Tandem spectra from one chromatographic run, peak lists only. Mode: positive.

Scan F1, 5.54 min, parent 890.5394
{"MZ": [86.099,86.121,227.851,284.944,414.206,515.936,532.374,532.427,538.287,548.813,575.477,629.923,649.518,773.491,832.574,832.863,833.593,833.683,833.945,840.529,841.565,890.532],
 "relInt": [0.13,0.02,0.02,0.05,0.03,0.02,0.07,0.03,0.02,0.02,0.03,0.02,0.13,0.14,1.00,0.02,0.15,0.02,0.02,0.06,0.02,0.31]}

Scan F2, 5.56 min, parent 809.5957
{"MZ": [86.098,98.985,125.001,146.980,184.073,184.198,604.528,625.518,626.517,749.514,750.517],
 "relInt": [0.03,0.01,0.01,0.04,1.00,0.02,0.01,0.02,0.04,0.01,0.08]}

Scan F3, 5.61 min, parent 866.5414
{"MZ": [76.082,86.097,146.981,184.063,206.048,553.964,625.518,681.436,718.513,749.523,750.522,771.905,808.577,808.744,808.830,809.595,809.901,810.508,811.065,817.541,819.790,866.537],
 "relInt": [0.02,0.02,0.06,0.06,0.02,0.04,0.16,0.02,0.04,0.25,0.03,0.02,1.00,0.02,0.03,0.05,0.04,0.02,0.02,0.05,0.02,0.32]}

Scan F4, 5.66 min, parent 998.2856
{"MZ": [83.899,179.813,220.873,221.077,235.025,281.057,354.942,355.052,371.097,426.866,429.087,466.003,503.106,549.000,566.924,625.088,629.615,651.132,900.122,916.574,927.831,985.886],
 "relInt": [0.09,0.12,0.15,0.28,0.09,0.24,0.18,0.49,1.00,0.22,0.13,0.09,0.72,0.22,0.12,0.28,0.10,0.11,0.10,0.24,0.14,0.10]}

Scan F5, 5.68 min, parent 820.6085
{"MZ": [113.146,118.105,180.854,184.072,184.198,185.213,185.970,355.063,403.081,508.317,536.238,623.843,625.496,628.641,698.697,709.711,735.173,750.549,759.469,773.498,808.586,808.650],
 "relInt": [0.01,0.01,0.01,1.00,0.01,0.02,0.02,0.03,0.03,0.02,0.04,0.02,0.02,0.02,0.01,0.01,0.02,0.02,0.01,0.12,0.09,0.02]}

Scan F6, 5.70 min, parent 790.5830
{"MZ": [61.015,86.096,87.096,123.109,124.998,125.030,164.002,184.074,184.159,184.815,185.074,185.205,186.075,187.077,245.895,341.300,443.255,614.735,627.523,649.522,749.151,785.824],
 "relInt": [0.03,0.02,0.02,0.03,0.10,0.03,0.06,1.00,0.04,0.03,0.27,0.02,0.12,0.07,0.06,0.07,0.04,0.04,0.05,0.16,0.03,0.02]}

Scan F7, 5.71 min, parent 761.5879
{"MZ": [41.006,111.078,180.047,184.074,184.129,185.077,185.232,212.184,245.837,297.837,336.044,363.124,369.954,382.118,393.210,403.990,538.634,578.527,705.368,713.202,740.731,761.598],
 "relInt": [0.03,0.03,0.02,1.00,0.04,0.34,0.02,0.02,0.02,0.02,0.02,0.02,0.02,0.03,0.06,0.02,0.03,0.02,0.06,0.03,0.03,0.15]}

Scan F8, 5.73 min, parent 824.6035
{"MZ": [66.995,86.093,125.001,183.794,184.071,184.198,185.075,522.264,544.690,626.044,629.160,748.411,765.492,766.514,780.860,817.555,824.605],
 "relInt": [0.01,0.04,0.05,0.01,1.00,0.02,0.11,0.03,0.03,0.01,0.01,0.01,0.06,0.03,0.01,0.01,0.36]}

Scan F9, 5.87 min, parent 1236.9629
{"MZ": [369.345,573.435,574.515,574.679,574.748,575.524,575.592,588.587,685.435,685.719,686.442,686.786,687.946],
 "relInt": [0.02,0.01,1.00,0.01,0.01,0.07,0.01,0.02,0.94,0.01,0.13,0.02,0.01]}

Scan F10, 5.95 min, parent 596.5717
{"MZ": [95.083,96.076,121.101,193.049,216.920,221.138,223.184,264.265,270.272,333.973,341.016,342.037,357.144,359.805,370.264,373.667,391.164,503.512,516.502,534.514,571.666,585.427],
 "relInt": [0.63,0.24,0.55,0.06,0.59,0.23,0.07,1.00,0.18,0.10,0.35,0.13,0.09,0.08,0.08,0.06,0.07,0.06,0.15,0.80,0.08,0.07]}

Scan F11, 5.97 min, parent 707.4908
{"MZ": [44.910,45.045,60.970,71.076,99.914,99.937,184.185,198.045,252.902,261.990,309.094,318.373,371.680,397.987,443.740,464.903,551.325,581.487,596.476,621.146,663.447,672.007],
 "relInt": [0.07,1.00,0.06,0.20,0.06,0.05,0.05,0.05,0.09,0.07,0.05,0.07,0.05,0.06,0.08,0.05,0.46,0.13,0.08,0.06,0.13,0.12]}

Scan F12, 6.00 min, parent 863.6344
{"MZ": [86.095,131.850,184.072,184.224,185.076,185.964,197.867,285.080,294.890,376.309,407.184,428.119,442.482,461.309,488.558,514.893,519.727,550.888,601.914,790.765,861.647,863.628],
 "relInt": [0.12,0.02,1.00,0.02,0.03,0.02,0.01,0.02,0.01,0.02,0.01,0.02,0.01,0.01,0.01,0.01,0.01,0.01,0.01,0.02,0.02,0.71]}

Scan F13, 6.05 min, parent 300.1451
{"MZ": [80.051,93.058,93.081,106.066,106.094,153.954,165.035,204.788,222.038,282.126,282.284],
 "relInt": [0.27,0.27,0.11,1.00,0.12,0.34,0.12,0.15,0.21,0.70,0.07]}

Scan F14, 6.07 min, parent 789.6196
{"MZ": [86.099,184.073,184.151,184.200,185.074,789.615],
 "relInt": [0.03,1.00,0.01,0.01,0.10,0.23]}

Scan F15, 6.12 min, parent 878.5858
{"MZ": [146.981,239.726,409.169,447.462,461.447,525.755,531.381,627.524,639.940,655.317,751.523,752.521,756.240,756.906,789.664,810.149,810.597,810.866,810.973,811.605,819.528,822.390],
 "relInt": [0.01,0.01,0.01,0.04,0.02,0.02,0.01,0.04,0.01,0.01,0.18,0.09,0.01,0.02,0.01,0.03,1.00,0.01,0.02,0.19,0.05,0.01]}

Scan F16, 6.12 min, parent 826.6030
{"MZ": [124.989,162.957,184.072,184.922,184.942,185.079,210.068,307.260,307.309,340.796,341.009,369.215,595.519,643.490,718.976,754.708,767.495,768.526,770.765,771.004,810.590,826.597],
 "relInt": [0.05,0.04,1.00,0.02,0.03,0.02,0.03,0.02,0.02,0.05,0.02,0.02,0.04,0.03,0.06,0.02,0.16,0.03,0.03,0.03,0.06,0.49]}

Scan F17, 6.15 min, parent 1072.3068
{"MZ": [62.911,73.048,147.071,221.083,221.771,223.064,223.913,281.048,297.075,297.114,326.971,341.014,355.069,355.140,371.101,402.665,429.088,429.160,445.114,445.171,503.094,1045.279],
 "relInt": [0.05,0.33,0.08,0.23,0.05,0.05,0.04,0.12,0.05,0.04,0.05,0.15,0.57,0.04,1.00,0.04,0.30,0.04,0.51,0.06,0.10,0.04]}

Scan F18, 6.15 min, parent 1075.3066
{"MZ": [184.979,222.087,266.997,281.057,296.110,341.020,343.015,355.067,356.073,357.064,371.094,372.098,373.099,415.026,429.091,430.099,430.244,431.091,446.115,505.112,651.139,1034.908],
 "relInt": [0.10,0.12,0.18,0.17,0.22,0.36,0.29,1.00,0.31,0.85,0.34,0.67,0.45,0.21,0.46,0.17,0.12,0.27,0.39,0.20,0.53,0.16]}

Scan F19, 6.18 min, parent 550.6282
{"MZ": [58.063,59.912,85.087,104.021,135.047,137.178,233.919,291.146,296.814,296.866,341.819,358.065,364.024,370.143,382.107,401.861,459.556,493.790,536.730,545.215,545.295,550.628],
 "relInt": [0.07,0.03,0.03,0.14,0.03,0.02,0.03,0.08,0.08,0.03,0.03,0.03,0.03,0.02,0.02,0.18,0.02,0.04,0.02,0.05,0.03,1.00]}

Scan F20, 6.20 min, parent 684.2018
{"MZ": [91.966,95.083,147.061,148.062,151.990,194.059,207.037,221.086,297.084,341.013,342.012,345.020,355.072,356.079,396.282,428.150,429.081,489.053,490.732,590.146,635.541,684.200],
 "relInt": [0.23,0.45,0.32,0.34,0.09,0.17,0.20,0.49,0.13,0.71,0.14,0.14,1.00,0.13,0.09,0.08,0.96,0.11,0.10,0.35,0.10,0.23]}

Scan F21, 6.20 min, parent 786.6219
{"MZ": [42.930,45.916,86.096,90.086,95.088,104.101,109.077,117.108,125.001,184.074,235.131,276.093,374.443,430.695,508.293,525.917,716.160,718.329,727.474,748.097,758.511,771.558],
 "relInt": [0.04,0.02,0.05,0.02,0.08,0.12,0.04,0.04,0.02,1.00,0.15,0.02,0.03,0.04,0.03,0.02,0.02,0.02,0.06,0.02,0.04,0.02]}

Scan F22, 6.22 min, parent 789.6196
{"MZ": [112.067,175.132,184.073,184.201,185.076,249.878,606.564,616.602,789.620],
 "relInt": [0.02,0.02,1.00,0.01,0.14,0.01,0.04,0.01,0.20]}

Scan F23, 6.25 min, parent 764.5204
{"MZ": [59.070,143.860,173.167,185.070,193.904,267.872,302.977,314.808,360.995,415.098,438.444,440.693,470.237,494.271,510.517,555.090,579.548,588.622,598.584,694.000,734.830,764.517],
 "relInt": [0.04,0.04,0.05,0.26,0.09,0.04,0.09,0.04,0.04,0.17,0.04,0.17,0.04,0.06,0.05,0.04,0.12,0.11,0.04,0.14,0.03,1.00]}

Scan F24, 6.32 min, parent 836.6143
{"MZ": [131.109,146.043,146.980,204.031,241.766,264.133,293.235,296.759,385.808,399.191,446.696,466.504,497.296,506.727,617.096,630.341,651.567,654.542,777.547,797.059,804.800,836.607],
 "relInt": [0.17,0.04,0.10,0.04,0.06,0.05,0.10,0.07,0.06,0.07,0.04,0.07,0.09,0.32,0.13,0.21,0.06,0.06,0.47,0.04,0.05,1.00]}

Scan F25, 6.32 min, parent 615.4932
{"MZ": [89.054,107.880,125.123,133.081,235.959,246.012,266.191,266.906,317.381,318.126,356.143,405.320,457.781,482.672,541.291,581.916,588.280,615.493],
 "relInt": [0.24,0.12,0.06,0.37,0.08,0.15,0.05,0.06,0.17,0.05,0.07,0.06,0.09,0.05,0.05,0.07,0.10,1.00]}

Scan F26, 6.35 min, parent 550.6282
{"MZ": [42.047,93.977,113.917,164.796,240.134,257.206,266.786,282.999,308.298,349.723,371.437,420.800,428.161,486.454,498.692,506.806,535.919,550.625],
 "relInt": [0.05,0.02,0.03,0.03,0.04,0.03,0.03,0.03,0.10,0.08,0.03,0.09,0.03,0.02,0.03,0.03,0.03,1.00]}

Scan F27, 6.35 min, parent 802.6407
{"MZ": [86.097,184.076,184.136,185.097,187.189,318.721,339.715,370.054,430.971,453.739,459.191,462.767,539.235,540.792,555.916,580.850,584.599,591.266,635.270,648.762,737.875,802.636],
 "relInt": [0.27,1.00,0.07,0.07,0.05,0.03,0.02,0.07,0.02,0.03,0.04,0.02,0.07,0.29,0.03,0.03,0.08,0.03,0.03,0.04,0.03,0.47]}

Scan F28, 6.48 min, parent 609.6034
{"MZ": [45.045,136.003,221.198,280.991,281.292,281.348,282.283,297.817,299.323,309.320,309.385,310.314,327.345,355.666,406.709,439.743,481.739,493.049,524.675,565.561,584.095,593.278],
 "relInt": [0.98,0.08,0.08,0.09,0.29,0.14,0.94,0.08,0.14,1.00,0.13,0.86,0.63,0.08,0.11,0.08,0.15,0.08,0.10,0.86,0.16,0.10]}

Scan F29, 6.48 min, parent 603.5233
{"MZ": [111.903,148.021,172.215,195.788,204.893,243.014,257.058,258.239,264.974,279.876,308.145,321.959,329.027,343.918,413.292,442.663,464.411,488.329,544.043,603.517],
 "relInt": [0.04,0.08,0.05,0.06,0.03,0.03,0.04,0.04,0.03,0.04,0.06,0.06,0.04,0.10,0.04,0.03,0.04,0.06,0.04,1.00]}

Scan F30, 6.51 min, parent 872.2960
{"MZ": [135.063,197.079,198.077,207.030,209.083,219.243,269.051,269.151,269.207,271.084,281.058,283.107,327.038,343.065,345.119,346.323,355.223,405.091,407.147,476.070,508.579,631.468],
 "relInt": [1.00,0.79,0.07,0.25,0.06,0.15,0.78,0.06,0.07,0.27,0.17,0.73,0.14,0.18,0.09,0.07,0.07,0.07,0.13,0.06,0.06,0.07]}

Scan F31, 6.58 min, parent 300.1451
{"MZ": [45.034,62.061,80.932,89.068,93.056,106.068,106.100,117.016,208.061,236.093,274.730,281.195,282.120],
 "relInt": [0.08,0.12,0.04,0.06,0.40,1.00,0.11,0.03,0.18,0.07,0.02,0.03,0.03]}

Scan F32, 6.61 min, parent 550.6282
{"MZ": [45.033,57.077,73.065,73.086,91.103,101.006,195.114,213.151,228.042,230.277,233.285,323.239,334.331,360.731,370.198,378.153,473.079,522.689,550.621],
 "relInt": [0.08,0.09,0.21,0.07,0.05,0.03,0.22,0.22,0.04,0.03,0.03,0.03,0.03,0.06,0.03,0.04,0.03,0.05,1.00]}

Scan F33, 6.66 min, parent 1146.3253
{"MZ": [210.111,221.078,230.109,263.775,266.996,281.055,282.063,297.101,341.008,355.071,371.098,374.042,429.082,429.494,445.121,446.109,503.089,519.138,651.427,715.700,928.406,1122.655],
 "relInt": [0.24,0.11,0.04,0.05,0.08,0.33,0.08,0.05,0.19,1.00,0.40,0.05,0.34,0.20,0.50,0.12,0.10,0.07,0.05,0.04,0.05,0.05]}

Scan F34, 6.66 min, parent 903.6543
{"MZ": [90.980,93.081,156.099,156.137,206.063,342.872,373.066,437.399,474.383,502.127,551.093,572.328,652.596,751.589,770.270,776.568,776.723,834.701,835.667,836.693,837.916,903.648],
 "relInt": [0.20,0.03,0.07,0.03,0.02,0.04,0.03,0.02,0.02,0.03,0.04,0.03,0.25,0.07,0.04,0.17,0.02,0.07,1.00,0.08,0.03,0.06]}

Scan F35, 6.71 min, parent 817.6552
{"MZ": [45.932,103.903,131.102,167.074,184.073,184.152,185.071,187.081,225.016,258.820,281.300,318.165,340.769,365.384,430.004,461.804,470.721,570.308,645.472,701.343,712.217,770.477],
 "relInt": [0.04,0.02,0.02,0.02,1.00,0.03,0.25,0.02,0.02,0.02,0.02,0.03,0.04,0.02,0.03,0.04,0.02,0.02,0.05,0.03,0.03,0.02]}

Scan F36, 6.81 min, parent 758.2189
{"MZ": [73.046,147.067,184.079,207.033,210.081,221.082,281.050,295.097,307.904,316.220,341.017,355.061,355.150,415.045,429.096,484.706,488.686,489.041,503.114,563.036,569.060,758.227],
 "relInt": [0.17,0.67,0.07,0.46,0.06,0.30,1.00,0.08,0.08,0.05,0.39,0.57,0.05,0.12,0.15,0.05,0.10,0.11,0.46,0.05,0.05,0.13]}

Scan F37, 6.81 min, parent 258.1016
{"MZ": [79.047,92.050,93.058,106.064,107.129,131.863,158.914,165.025,206.954,249.208],
 "relInt": [0.02,0.08,0.39,1.00,0.03,0.05,0.03,0.03,0.03,0.03]}

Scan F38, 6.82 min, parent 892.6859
{"MZ": [184.070,184.230,222.918,282.043,283.250,284.322,289.177,399.823,434.447,436.797,448.094,463.508,554.779,573.591,660.709,708.312,712.823,739.293,776.051,816.898,847.468,852.616],
 "relInt": [1.00,0.20,0.08,0.07,0.57,0.11,0.08,0.08,0.07,0.27,0.07,0.08,0.08,0.08,0.08,0.09,0.10,0.07,0.08,0.09,0.08,0.08]}

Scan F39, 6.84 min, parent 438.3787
{"MZ": [45.033,45.073,47.012,50.939,85.104,92.925,105.915,133.082,146.855,196.131,196.190,241.069,328.652,365.056,367.408,378.365,380.917,382.791,383.129,403.347],
 "relInt": [1.00,0.09,0.18,0.06,0.44,0.07,0.09,0.28,0.09,0.35,0.07,0.06,0.36,0.07,0.07,0.10,0.07,0.11,0.09,0.08]}

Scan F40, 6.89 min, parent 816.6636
{"MZ": [93.909,184.035,184.074,195.894,195.949,240.873,283.125,283.182,291.322,316.897,364.681,429.252,461.149,465.216,489.994,567.614,630.486,649.023,725.923,753.934,754.015,795.830],
 "relInt": [0.03,0.03,1.00,0.16,0.03,0.04,0.16,0.03,0.02,0.02,0.03,0.05,0.03,0.04,0.06,0.06,0.03,0.03,0.06,0.05,0.03,0.09]}

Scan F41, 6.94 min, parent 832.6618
{"MZ": [111.094,184.074,236.905,292.852,327.195,331.333,382.466,439.875,452.091,468.727,472.342,499.461,510.545,517.461,577.297,584.249,595.818,629.801,720.037,773.505,788.535,832.670],
 "relInt": [0.10,0.10,0.07,0.06,0.04,0.04,0.04,0.10,0.05,0.28,0.04,0.06,0.05,0.07,0.05,0.12,0.07,0.07,0.05,0.10,0.06,1.00]}

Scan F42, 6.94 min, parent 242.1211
{"MZ": [78.982,105.998,106.065,106.131,107.136,140.181,142.048,163.883,190.242,199.203,200.003,236.781],
 "relInt": [0.33,0.04,1.00,0.05,0.09,0.04,0.33,0.04,0.06,0.04,0.09,0.06]}

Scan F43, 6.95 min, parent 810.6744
{"MZ": [50.976,84.113,102.927,200.135,264.263,282.279,284.887,327.394,332.192,381.298,389.371,389.428,523.426,590.162,611.946,612.610,615.661,620.273,630.641,669.602,760.010,792.650],
 "relInt": [0.05,0.13,0.10,0.11,1.00,0.09,0.10,0.06,0.16,0.06,0.10,0.06,0.06,0.07,0.06,0.08,0.08,0.06,0.20,0.42,0.08,0.41]}

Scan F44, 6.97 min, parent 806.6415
{"MZ": [164.818,228.814,251.975,264.258,271.290,307.262,318.772,329.338,354.299,401.904,442.240,455.868,470.885,495.527,517.226,669.597,680.612,681.556,694.386,711.862,724.195,739.246],
 "relInt": [0.28,0.25,0.64,0.60,0.75,0.50,0.70,0.30,0.38,0.41,0.32,0.36,0.32,0.45,0.61,0.28,0.91,0.29,1.00,0.28,0.27,0.26]}

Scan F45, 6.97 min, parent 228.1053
{"MZ": [65.037,76.911,106.063,123.062,177.134,186.054,197.087,203.884],
 "relInt": [0.23,0.03,1.00,0.12,0.03,0.19,0.57,0.06]}

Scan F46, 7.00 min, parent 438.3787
{"MZ": [45.034,45.066,77.983,82.057,104.114,118.083,144.927,151.098,211.240,225.214,282.910],
 "relInt": [1.00,0.08,0.05,0.05,0.21,0.97,0.06,0.07,0.06,0.16,0.06]}

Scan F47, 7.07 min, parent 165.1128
{"MZ": [42.037,105.140,121.038,122.940,127.017,161.114],
 "relInt": [1.00,0.04,0.05,0.37,0.15,0.04]}

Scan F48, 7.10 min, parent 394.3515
{"MZ": [42.043,45.032,65.895,79.952,89.058,133.087,133.901,151.106,151.175,197.171,236.118,236.154,237.108,254.908,300.161,317.806,374.965,375.087],
 "relInt": [0.16,0.86,0.09,0.11,0.17,0.67,0.05,1.00,0.18,0.50,0.13,0.05,0.05,0.16,0.15,0.08,0.13,0.05]}

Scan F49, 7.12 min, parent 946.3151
{"MZ": [42.908,135.059,136.064,197.077,197.109,207.029,252.806,266.850,269.054,271.087,281.062,283.100,333.126,345.118,357.109,357.163,419.135,565.135,590.362,604.727,632.178,831.363],
 "relInt": [0.08,0.39,0.19,0.20,0.05,0.09,0.05,0.07,0.23,0.30,0.14,1.00,0.13,0.15,0.15,0.06,0.08,0.06,0.12,0.14,0.05,0.18]}

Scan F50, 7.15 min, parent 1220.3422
{"MZ": [208.033,221.086,236.294,266.992,281.060,282.057,297.084,298.086,341.012,342.018,355.068,356.066,369.113,371.100,429.086,429.151,430.112,445.118,446.203,486.580,503.103,1185.288],
 "relInt": [0.07,0.08,0.07,0.20,0.06,0.21,0.15,0.23,0.22,0.08,0.49,0.07,0.12,1.00,0.86,0.08,0.11,0.31,0.06,0.11,0.23,0.07]}

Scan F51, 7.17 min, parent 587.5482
{"MZ": [65.028,89.873,116.947,121.099,146.112,159.206,185.002,217.091,233.223,249.734,277.280,299.167,299.237,318.136,409.169,431.841,435.918,446.952,486.251,508.420,558.478,587.549],
 "relInt": [0.06,0.04,0.03,0.05,0.04,0.03,0.03,0.03,0.03,0.03,0.08,0.05,0.03,0.11,0.04,0.06,0.07,0.03,0.03,0.03,0.03,1.00]}

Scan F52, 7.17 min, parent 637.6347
{"MZ": [41.047,45.046,58.004,73.067,98.051,118.094,234.982,250.143,288.104,295.931,309.325,310.299,327.331,327.371,328.989,337.669,343.273,370.043,370.994,479.271,575.617,593.595],
 "relInt": [0.06,1.00,0.10,0.33,0.12,0.30,0.15,0.05,0.08,0.09,0.85,0.34,0.41,0.26,0.06,0.09,0.11,0.10,0.05,0.08,0.07,0.79]}

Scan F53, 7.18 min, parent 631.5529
{"MZ": [125.999,147.951,162.108,181.862,181.921,213.853,224.060,287.140,297.747,301.038,311.827,353.439,374.948,409.842,428.173,438.913,452.384,527.337,578.748,598.073,613.625,631.554],
 "relInt": [0.18,0.05,0.06,0.25,0.06,0.05,0.35,0.05,0.05,0.05,0.08,0.06,0.13,0.07,0.05,0.05,0.05,0.06,0.07,0.05,0.05,1.00]}

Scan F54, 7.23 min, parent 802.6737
{"MZ": [52.905,183.856,184.074,184.136,185.075,185.120,319.296,346.876,366.747,370.323,414.837,459.202,504.938,557.419,562.435,580.391,608.558,638.371,662.483,677.802,737.203,802.679],
 "relInt": [0.20,0.14,1.00,0.05,0.90,0.09,0.06,0.05,0.04,0.06,0.20,0.08,0.09,0.05,0.04,0.07,0.14,0.05,0.05,0.04,0.05,0.30]}

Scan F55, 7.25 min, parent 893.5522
{"MZ": [80.981,174.029,193.920,230.194,231.202,252.282,371.038,403.657,408.706,482.098,539.234,540.022,571.461,614.749,615.262,615.732,639.236,663.135,677.304,812.096,813.911,893.553],
 "relInt": [0.03,0.02,0.02,0.03,0.07,0.02,0.02,0.02,0.02,0.05,0.52,0.06,0.02,0.02,0.09,0.02,0.07,0.06,0.03,0.04,0.05,1.00]}

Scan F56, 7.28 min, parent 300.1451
{"MZ": [51.022,90.036,90.055,90.966,91.009,93.058,106.066,106.100,106.960,107.068,109.102,136.065,152.052,188.016,208.058,236.087,254.110,270.094,275.073,282.126,294.368,300.144],
 "relInt": [0.38,0.11,0.04,0.26,0.04,0.69,1.00,0.06,0.10,0.10,0.10,0.05,0.11,0.14,0.18,0.12,0.13,0.12,0.04,0.07,0.06,0.24]}

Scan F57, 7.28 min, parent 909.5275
{"MZ": [51.013,195.901,212.118,272.905,303.725,386.860,439.081,447.207,495.848,502.125,551.266,555.823,563.564,596.052,596.192,694.590,714.839,815.456,858.979,883.289,901.903,909.522],
 "relInt": [0.05,0.05,0.04,0.04,0.04,0.05,0.05,0.11,0.05,0.09,0.07,0.05,0.04,0.08,0.05,0.05,0.08,0.11,0.04,0.06,0.07,1.00]}

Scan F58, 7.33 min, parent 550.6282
{"MZ": [46.064,71.081,134.931,161.159,191.075,222.841,268.054,275.951,282.940,307.198,329.316,346.145,358.075,385.257,436.125,443.993,446.308,488.901,490.070,511.302,537.209,550.623],
 "relInt": [1.00,0.75,0.16,0.07,0.09,0.06,0.08,0.07,0.07,0.09,0.24,0.16,0.07,0.07,0.35,0.08,0.20,0.06,0.10,0.07,0.06,0.84]}

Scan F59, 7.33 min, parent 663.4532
{"MZ": [71.060,171.192,334.375,368.805,381.290,389.077,398.916,439.191,444.865,446.125,452.760,487.883,494.991,495.258,504.577,537.611,549.218,551.318,551.391,601.350,607.403,608.798],
 "relInt": [0.05,0.07,0.49,0.07,0.11,0.05,0.07,0.06,0.08,0.05,0.10,0.08,0.12,0.07,0.08,0.05,0.05,1.00,0.07,0.05,0.26,0.17]}

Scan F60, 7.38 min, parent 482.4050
{"MZ": [45.033,59.934,86.909,89.057,100.110,133.085,167.923,195.117,203.171,265.919,282.033,309.043,310.064,346.165,357.250,405.930,462.865,469.799],
 "relInt": [0.49,0.06,0.05,1.00,0.44,0.18,0.05,0.18,0.06,0.05,0.06,0.05,0.05,0.05,0.06,0.08,0.05,0.05]}

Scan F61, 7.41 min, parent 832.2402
{"MZ": [73.043,185.922,195.965,216.042,221.084,267.000,267.044,267.918,267.941,281.049,295.106,341.020,355.073,356.058,415.023,429.092,503.118,504.067,577.117,617.487,654.378,824.370],
 "relInt": [0.10,0.04,0.06,0.06,0.41,0.11,0.06,0.04,0.04,0.58,0.16,0.12,1.00,0.04,0.16,0.53,0.05,0.04,0.23,0.06,0.04,0.11]}

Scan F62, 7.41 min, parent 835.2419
{"MZ": [73.048,89.059,134.089,134.120,172.952,177.117,207.035,208.031,223.077,281.049,283.040,343.016,355.074,356.065,357.070,358.067,426.910,430.097,431.076,505.107,699.154,835.247],
 "relInt": [0.21,0.30,0.24,0.15,0.21,0.73,1.00,0.49,0.27,0.38,0.63,0.50,0.71,0.26,0.94,0.28,0.59,0.22,0.18,0.18,0.21,0.34]}

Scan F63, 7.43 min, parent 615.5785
{"MZ": [71.083,83.087,103.020,104.014,133.081,149.850,175.095,178.107,216.161,229.831,238.003,309.726,316.281,401.145,406.953,456.909,536.253,551.020,557.148,596.402,601.844,615.572],
 "relInt": [0.08,0.14,0.03,0.01,0.04,0.02,0.06,0.08,0.01,0.01,0.01,0.01,0.06,0.01,0.02,0.11,0.01,0.01,0.01,0.05,0.01,1.00]}

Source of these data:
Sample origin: Mus musculus
Preparation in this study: Plasma lipidomics by CSH column LC-QTOF (Agilent 6530B), positive mode, MS/MS of pooled samples.
This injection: strain: NOD; material: plasma; health: non-diabetic; method: CSH lipidomics, positive mode, MS/MS, Agilent 6530B QTOF
Project: Metabolomics Workbench ST000075 - GNPS - Combined Metabolomics and Lipidomics of Type 1 Diabetes (QTOF)
Repository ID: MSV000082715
